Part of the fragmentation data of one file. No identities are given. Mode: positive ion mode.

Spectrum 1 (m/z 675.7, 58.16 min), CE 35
mass,height
274.3,0.36
345.3,0.18
460.4,0.21
633.3,0.54
634.1,0.28
657.3,0.80
658.0,0.46
661.5,0.29
662.1,1.00
665.8,0.24

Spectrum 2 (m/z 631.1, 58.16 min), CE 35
mass,height
556.7,0.42
586.2,0.46
587.0,0.37
612.0,0.42
613.2,0.87
615.3,0.43
619.8,0.83
620.7,0.33
621.7,0.50
622.6,1.00

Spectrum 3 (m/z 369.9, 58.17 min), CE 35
mass,height
243.0,1.00
297.6,0.41
326.2,0.50
351.3,0.57
352.1,0.71
355.3,0.47
357.5,0.48
360.9,0.82
363.4,0.47
369.8,0.90

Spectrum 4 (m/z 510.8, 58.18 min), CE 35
mass,height
317.2,0.19
395.2,0.22
452.8,0.29
466.7,0.20
492.0,0.29
492.9,0.30
498.6,0.26
501.1,0.23
501.7,1.00
502.5,0.43

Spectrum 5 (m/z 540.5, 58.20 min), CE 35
mass,height
274.2,0.94
450.3,0.58
460.2,0.52
522.2,0.92
523.2,0.58
527.4,0.56
528.4,0.56
529.2,1.00
530.3,0.55
531.1,0.53

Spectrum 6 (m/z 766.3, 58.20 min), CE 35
mass,height
475.4,1.00
485.4,0.47
549.5,0.94
672.5,0.44
680.6,0.44
693.5,0.37
694.5,0.33
748.0,0.65
748.7,0.71
756.8,0.73

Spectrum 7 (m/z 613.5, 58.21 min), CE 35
mass,height
541.6,1.00
595.3,0.49
596.4,0.39
597.5,0.43
600.2,0.51
601.3,0.67
602.3,0.54
604.3,0.97
605.2,0.44
613.1,0.37

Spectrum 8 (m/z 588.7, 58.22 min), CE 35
mass,height
516.1,0.33
570.4,0.44
571.2,0.71
572.3,0.38
573.1,0.47
574.1,0.49
576.4,0.83
579.1,1.00
579.8,0.35
588.8,0.40

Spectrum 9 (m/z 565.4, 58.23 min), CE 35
mass,height
502.6,0.11
508.1,0.13
521.7,0.16
545.0,0.17
549.6,0.27
550.7,0.14
553.3,1.00
554.4,0.20
555.1,0.37
555.8,0.34

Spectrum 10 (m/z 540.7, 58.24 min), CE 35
mass,height
274.3,1.00
449.9,0.85
455.8,0.57
460.4,0.38
473.7,0.75
479.2,0.35
521.8,0.38
523.1,0.44
525.7,0.51
529.2,1.00

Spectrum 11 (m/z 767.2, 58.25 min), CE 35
mass,height
468.3,0.34
475.5,1.00
485.4,0.60
672.5,0.29
681.4,0.56
682.1,0.32
693.5,0.29
748.5,0.55
749.2,0.70
757.5,0.36

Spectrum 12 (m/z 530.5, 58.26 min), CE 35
mass,height
448.5,0.71
463.1,0.26
485.4,0.30
486.1,0.32
512.1,0.35
513.2,0.38
518.0,0.38
519.0,0.42
521.6,1.00
522.4,0.24

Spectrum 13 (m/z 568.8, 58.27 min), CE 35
mass,height
494.8,0.78
524.5,0.41
550.3,0.52
551.4,0.38
553.1,0.60
553.9,0.28
556.3,0.35
557.3,0.37
558.5,0.27
559.6,1.00

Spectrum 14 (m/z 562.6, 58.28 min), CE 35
mass,height
350.9,0.14
420.4,0.20
475.3,0.15
518.5,0.23
543.8,0.17
544.5,0.45
547.6,0.19
550.3,0.45
552.5,0.49
553.7,1.00

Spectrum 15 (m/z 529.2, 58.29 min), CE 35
mass,height
447.0,0.56
469.5,0.40
484.9,0.36
485.6,0.24
513.0,0.54
514.2,0.54
516.7,0.33
517.3,0.76
519.0,1.00
520.0,0.30

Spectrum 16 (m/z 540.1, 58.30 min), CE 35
mass,height
468.7,0.31
473.9,0.25
495.2,0.41
498.5,0.33
521.9,1.00
524.4,0.34
525.5,0.63
527.5,0.54
530.1,0.98
531.0,0.32

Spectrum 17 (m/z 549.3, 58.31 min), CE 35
mass,height
475.6,0.59
485.8,0.70
507.4,0.61
530.7,0.62
531.3,0.76
533.8,0.56
536.8,1.00
538.6,0.71
539.7,0.89
540.5,0.63

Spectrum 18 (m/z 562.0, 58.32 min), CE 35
mass,height
517.4,0.38
543.8,0.57
544.9,0.39
545.8,0.24
546.8,0.70
549.8,0.67
550.7,0.30
551.5,0.41
552.5,1.00
561.8,0.33

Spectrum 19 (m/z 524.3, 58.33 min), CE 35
mass,height
447.0,0.21
456.0,0.28
468.9,0.28
480.0,0.23
505.6,0.32
506.5,0.24
508.6,0.29
512.4,0.40
514.2,0.58
515.0,1.00

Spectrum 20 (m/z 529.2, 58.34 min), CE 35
mass,height
447.4,0.30
469.2,0.32
484.9,0.38
509.7,0.33
511.8,0.31
513.2,0.42
514.2,0.40
517.4,1.00
518.9,0.47
519.5,0.46

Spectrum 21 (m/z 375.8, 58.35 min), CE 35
mass,height
247.0,0.38
264.8,0.42
331.0,0.73
331.9,1.00
332.9,0.51
349.9,0.35
357.0,0.83
358.1,0.50
364.6,0.52
375.8,0.71

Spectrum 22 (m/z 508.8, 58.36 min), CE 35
mass,height
437.0,0.39
448.8,0.32
449.8,0.27
464.4,0.63
466.8,0.32
490.2,0.74
491.2,0.54
494.0,0.27
499.4,1.00
500.1,0.27

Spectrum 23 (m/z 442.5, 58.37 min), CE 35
mass,height
398.0,0.47
398.9,0.58
403.2,0.44
416.7,0.45
424.5,0.87
428.6,0.65
430.0,0.51
433.0,1.00
434.0,0.62
442.3,0.53

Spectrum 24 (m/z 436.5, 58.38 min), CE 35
mass,height
331.8,0.39
345.9,0.87
363.1,0.46
363.8,0.51
364.9,0.50
391.4,0.60
392.5,0.87
407.9,0.40
418.1,0.56
427.0,1.00

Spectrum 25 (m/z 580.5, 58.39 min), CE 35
mass,height
518.8,1.00

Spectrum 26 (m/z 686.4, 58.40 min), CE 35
mass,height
595.7,0.26
666.6,0.31
667.7,0.50
668.7,0.34
669.4,0.29
670.2,0.32
670.9,0.27
674.1,0.25
675.1,0.25
676.8,1.00

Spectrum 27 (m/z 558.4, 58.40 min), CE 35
mass,height
221.3,0.13
249.0,0.16
433.8,0.16
449.1,0.32
467.1,0.23
484.2,0.12
539.8,0.12
541.7,0.12
546.2,0.12
549.0,1.00

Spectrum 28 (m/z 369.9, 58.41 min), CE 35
mass,height
242.9,1.00
325.9,0.86
351.3,0.80
352.3,0.98
358.1,0.54
360.1,0.47
361.1,0.49
363.2,0.57
363.8,0.70
369.9,0.75

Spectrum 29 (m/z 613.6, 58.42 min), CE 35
mass,height
538.1,0.25
540.0,0.39
541.7,0.51
553.2,0.36
569.5,0.28
593.8,0.28
595.4,0.53
601.5,1.00
602.8,0.41
604.7,0.27

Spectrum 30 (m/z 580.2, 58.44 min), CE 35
mass,height
518.6,1.00
519.6,0.03

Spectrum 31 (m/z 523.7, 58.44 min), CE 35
mass,height
447.0,0.51
451.2,0.29
463.2,0.32
478.6,0.43
506.2,0.31
511.1,0.34
512.2,0.45
514.2,1.00
514.9,0.61
515.6,0.38

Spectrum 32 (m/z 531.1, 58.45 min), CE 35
mass,height
449.2,0.20
470.7,0.13
487.0,0.11
488.8,1.00
512.6,0.15
513.3,0.11
514.5,0.11
518.7,0.12
519.5,0.15
522.1,0.32

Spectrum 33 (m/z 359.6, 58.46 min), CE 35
mass,height
231.9,0.77
249.7,0.40
298.9,0.92
315.0,0.47
315.9,0.32
335.8,0.29
341.2,0.44
342.0,0.40
349.9,0.61
359.8,1.00

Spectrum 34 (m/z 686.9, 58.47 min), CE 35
mass,height
343.2,0.43
346.3,0.32
457.4,0.26
473.4,0.25
474.5,1.00
668.8,0.56
669.5,0.23
671.3,0.40
672.9,0.28
677.2,0.93

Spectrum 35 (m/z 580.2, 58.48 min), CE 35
mass,height
518.5,1.00
519.2,0.03

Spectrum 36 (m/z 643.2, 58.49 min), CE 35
mass,height
598.8,0.39
599.8,0.48
625.4,1.00
627.5,0.50
628.2,0.39
629.1,0.41
630.8,0.56
631.7,0.50
632.8,0.52
633.8,0.45

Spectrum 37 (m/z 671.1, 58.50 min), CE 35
mass,height
610.3,0.61
651.0,0.85
653.0,0.83
653.6,0.75
655.0,1.00
657.1,0.84
658.2,0.45
659.5,0.65
661.2,0.49
662.1,0.91

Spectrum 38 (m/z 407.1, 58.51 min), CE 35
mass,height
316.8,0.57
317.8,1.00
334.2,0.33
335.8,0.56
363.0,0.53
380.8,0.32
389.2,0.48
396.8,0.39
398.0,0.59
406.9,0.35

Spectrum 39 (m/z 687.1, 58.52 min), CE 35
mass,height
474.4,0.31
613.3,0.30
614.5,0.37
669.4,1.00
670.5,0.45
671.6,0.46
674.7,0.63
675.8,0.31
677.4,0.59
678.6,0.29

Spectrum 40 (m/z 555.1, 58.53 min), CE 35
mass,height
316.3,0.36
475.3,0.17
485.3,0.16
491.8,1.00
536.6,0.30
539.6,0.19
542.6,0.81
543.2,0.30
544.1,0.17
545.7,0.58

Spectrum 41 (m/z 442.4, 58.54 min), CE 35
mass,height
314.8,0.42
398.3,0.36
399.0,0.43
424.2,0.95
425.3,1.00
427.4,0.45
428.6,0.40
429.7,0.36
430.7,0.61
433.0,0.70

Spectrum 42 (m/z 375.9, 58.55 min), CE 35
mass,height
246.8,0.42
330.8,0.63
331.9,1.00
332.9,0.36
349.7,0.34
358.0,0.45
363.7,0.35
366.9,0.43
372.8,0.36
375.9,0.50

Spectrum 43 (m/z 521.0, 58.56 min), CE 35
mass,height
476.5,0.73
500.6,0.38
502.3,0.81
503.4,1.00
504.5,0.39
506.1,0.86
508.3,0.50
509.2,0.45
511.3,0.99
512.0,0.98

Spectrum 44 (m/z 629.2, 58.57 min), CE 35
mass,height
288.3,0.36
572.4,0.36
610.4,0.56
611.3,0.71
612.1,0.81
613.9,0.73
616.8,1.00
618.6,0.84
619.7,0.99
620.3,0.38

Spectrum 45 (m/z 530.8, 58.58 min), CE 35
mass,height
448.5,0.68
449.4,0.40
475.4,0.17
488.7,1.00
512.5,0.25
513.3,0.16
514.9,0.18
518.9,0.64
520.1,0.20
522.1,0.32

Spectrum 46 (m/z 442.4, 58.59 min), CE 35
mass,height
315.0,0.33
398.2,0.34
399.0,0.43
416.6,0.34
424.2,1.00
425.4,0.84
426.7,0.36
430.2,0.47
433.0,0.74
433.9,0.77

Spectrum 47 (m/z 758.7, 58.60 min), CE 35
mass,height
467.3,0.30
475.3,0.37
485.2,0.45
516.4,0.29
573.4,0.45
629.9,0.28
673.4,1.00
740.4,0.26
741.1,0.28
749.6,0.39

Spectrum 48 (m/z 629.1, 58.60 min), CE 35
mass,height
288.2,0.45
564.8,0.43
573.6,0.46
610.6,0.92
611.4,0.46
617.1,1.00
618.0,0.65
618.7,0.98
619.7,0.44
620.5,0.62

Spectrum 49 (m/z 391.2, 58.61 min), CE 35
mass,height
319.9,0.43
346.9,0.63
347.9,0.66
367.8,0.36
373.1,0.54
381.6,0.42
382.3,1.00
382.9,0.37
386.7,0.37
388.2,0.40

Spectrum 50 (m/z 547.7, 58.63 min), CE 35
mass,height
475.3,0.68
484.3,0.71
487.2,0.74
529.3,0.73
530.7,0.88
531.6,0.64
535.0,1.00
535.8,0.66
537.0,0.68
538.1,0.93

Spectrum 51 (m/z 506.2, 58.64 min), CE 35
mass,height
435.1,0.40
461.6,0.51
462.8,0.39
487.5,0.66
488.2,1.00
490.5,0.49
494.4,0.36
495.5,0.38
496.4,0.45
497.3,0.82

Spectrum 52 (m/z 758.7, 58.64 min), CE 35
mass,height
353.2,0.22
467.3,0.24
468.3,0.25
475.4,0.33
485.3,0.37
573.5,0.41
630.0,0.24
673.5,1.00
741.0,0.48
749.5,0.57

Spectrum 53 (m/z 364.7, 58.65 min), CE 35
mass,height
290.9,0.31
292.9,0.28
319.6,1.00
320.8,0.92
322.9,0.26
338.1,0.33
345.9,0.31
347.2,0.35
355.0,0.42
365.0,0.43

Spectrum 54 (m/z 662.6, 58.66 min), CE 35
mass,height
589.5,0.35
597.4,0.40
605.1,0.35
618.3,0.47
643.6,0.47
644.7,0.90
649.0,0.72
650.5,0.44
651.2,0.54
652.9,1.00

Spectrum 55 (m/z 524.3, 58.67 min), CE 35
mass,height
447.1,0.82
448.1,1.00
456.6,0.50
479.9,0.54
506.2,0.62
508.2,0.47
512.3,0.88
512.9,0.96
514.9,0.65
515.8,0.52

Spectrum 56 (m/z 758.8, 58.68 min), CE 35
mass,height
467.3,0.25
468.3,0.22
475.5,0.29
485.3,0.36
573.5,0.42
629.9,0.21
664.7,0.20
673.6,1.00
741.0,0.56
749.5,0.59

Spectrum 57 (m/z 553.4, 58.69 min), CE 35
mass,height
478.9,0.28
508.8,0.31
513.1,0.23
534.7,0.25
535.3,0.41
536.1,0.27
536.9,0.36
537.8,0.37
542.9,1.00
544.0,0.48

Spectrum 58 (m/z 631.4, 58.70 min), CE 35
mass,height
554.8,0.35
575.3,0.60
587.8,0.36
611.0,0.48
613.4,1.00
615.8,0.34
619.2,0.64
620.3,0.43
622.2,0.97
623.1,0.50

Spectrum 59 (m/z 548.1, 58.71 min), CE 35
mass,height
475.3,0.59
484.3,0.50
487.5,0.53
505.1,0.51
529.4,0.66
530.3,0.56
531.6,0.57
532.7,0.51
535.7,1.00
538.6,0.68

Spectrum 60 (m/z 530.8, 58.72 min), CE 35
mass,height
448.5,0.48
449.5,0.29
475.3,0.16
488.7,1.00
513.5,0.24
514.6,0.16
518.5,0.56
519.3,0.25
521.3,0.23
522.1,0.21
